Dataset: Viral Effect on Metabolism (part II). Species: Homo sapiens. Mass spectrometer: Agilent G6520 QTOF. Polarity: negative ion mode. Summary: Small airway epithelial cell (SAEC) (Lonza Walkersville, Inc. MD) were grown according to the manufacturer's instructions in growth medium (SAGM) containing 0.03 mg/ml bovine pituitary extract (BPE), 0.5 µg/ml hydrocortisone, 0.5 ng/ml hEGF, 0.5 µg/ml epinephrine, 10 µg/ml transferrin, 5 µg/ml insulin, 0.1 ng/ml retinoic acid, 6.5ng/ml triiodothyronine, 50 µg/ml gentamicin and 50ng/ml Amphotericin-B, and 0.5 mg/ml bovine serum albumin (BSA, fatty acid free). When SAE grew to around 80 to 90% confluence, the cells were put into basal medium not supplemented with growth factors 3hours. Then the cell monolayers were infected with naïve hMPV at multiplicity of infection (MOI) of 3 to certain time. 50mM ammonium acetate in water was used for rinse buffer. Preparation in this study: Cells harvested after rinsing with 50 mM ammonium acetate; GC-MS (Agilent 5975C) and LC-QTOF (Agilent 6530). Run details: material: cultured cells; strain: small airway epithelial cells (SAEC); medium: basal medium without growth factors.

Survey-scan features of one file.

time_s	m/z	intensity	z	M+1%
925	174.045	6.1e3	-	-
926	218.067	3.7e3	-	-
928	161.045	1.0e4	-	-
929	238.978	3.5e3	-	-
930	353.048	6.2e3	1	21
931	147.030	8.9e3	-	-
933	247.053	3.2e3	-	-
934	117.018	3.6e3	-	-
936	133.014	9.2e4	1	5
936	115.003	2.2e4	1	5
937	71.014	4.2e3	-	-
938	112.040	7.1e3	1	8
940	188.980	4.4e3	-	-
945	606.073	5.8e4	1	22
946	628.054	1.1e4	1	20
946	644.027	5.8e3	1	24
947	171.006	4.0e3	-	-
947	229.012	3.4e3	-	-
950	289.033	5.6e3	-	-
950	141.016	4.6e3	-	-
951	265.042	3.9e4	-	-
951	96.970	5.0e3	-	-
952	565.046	6.4e4	1	18
952	587.028	1.1e4	1	18
952	603.002	6.1e3	1	19
954	259.022	3.3e4	1	8
959	425.079	8.4e3	1	19
959	322.044	6.3e3	-	-
969	323.028	8.0e3	1	11
972	346.055	8.5e4	1	14
972	368.037	1.1e4	-	-
972	384.010	5.0e3	1	19
977	202.975	7.9e3	1	9
978	165.019	7.2e5	1	8
978	121.030	6.8e5	1	8
978	77.040	4.3e4	-	-
978	187.001	1.9e4	1	10
978	353.027	1.9e4	1	20
981	143.012	3.9e3	-	-
989	233.046	3.8e3	-	-
992	604.068	3.5e3	1	27
1004	78.960	3.2e3	-	-
1007	174.950	4.7e3	1	12
1008	611.143	1.6e4	1	28
1008	633.124	3.6e3	1	29
1026	362.050	1.2e4	1	15
1036	247.055	3.9e3	-	-
1053	390.253	3.7e3	-	-
1064	275.017	4.8e3	-	-
1066	197.040	5.4e4	-	-
1066	191.020	5.0e4	1	8
1067	116.026	7.6e3	-	-
1067	111.009	3.9e3	-	-
1074	136.937	4.2e3	-	-
1075	434.296	4.8e3	-	-
1077	579.026	6.0e3	1	22
1079	581.368	5.5e3	-	-
1084	433.295	1.5e4	-	-
1084	275.220	8.4e3	-	-
1085	232.924	4.9e3	-	-
1089	129.020	3.9e3	-	-
1090	172.958	2.3e4	-	-
1090	154.947	1.5e4	-	-
1093	175.054	5.0e4	-	-
1093	207.082	2.0e4	-	-
1094	255.248	5.9e3	1	21
1094	122.976	3.6e3	-	-
1095	77.046	7.3e3	1	11
1095	390.275	3.2e3	-	-
1096	434.321	4.5e3	-	-
1097	154.957	1.7e4	-	-
1097	166.033	1.1e4	-	-
1100	122.968	3.4e3	-	-
1101	138.941	4.4e3	-	-
1107	77.040	7.7e3	1	12
1115	402.994	1.6e4	1	12
1119	166.023	1.1e4	-	-
1120	121.029	1.2e5	-	-
1122	426.021	1.4e5	1	13
1122	448.002	1.9e4	1	20
1122	346.055	3.2e3	-	-
1123	165.019	1.2e5	-	-
1123	441.039	1.1e4	-	-
1123	463.976	9.3e3	1	14
1126	122.033	1.0e4	1	12
1134	449.290	3.2e3	-	-
1152	358.017	5.2e3	1	13
1153	320.062	3.8e4	1	15
1153	302.051	2.1e4	1	15
1153	342.044	9.4e3	1	16
1155	240.050	4.4e3	1	23
1160	338.989	5.4e3	-	-
1171	442.016	1.8e4	1	14
1171	463.996	3.4e3	-	-
1172	434.297	5.2e3	-	-
1181	408.281	3.6e3	-	-
1190	481.975	1.2e4	-	-
1190	503.954	3.6e3	1	24
1198	504.937	5.5e3	-	-
1199	482.960	1.8e4	1	14
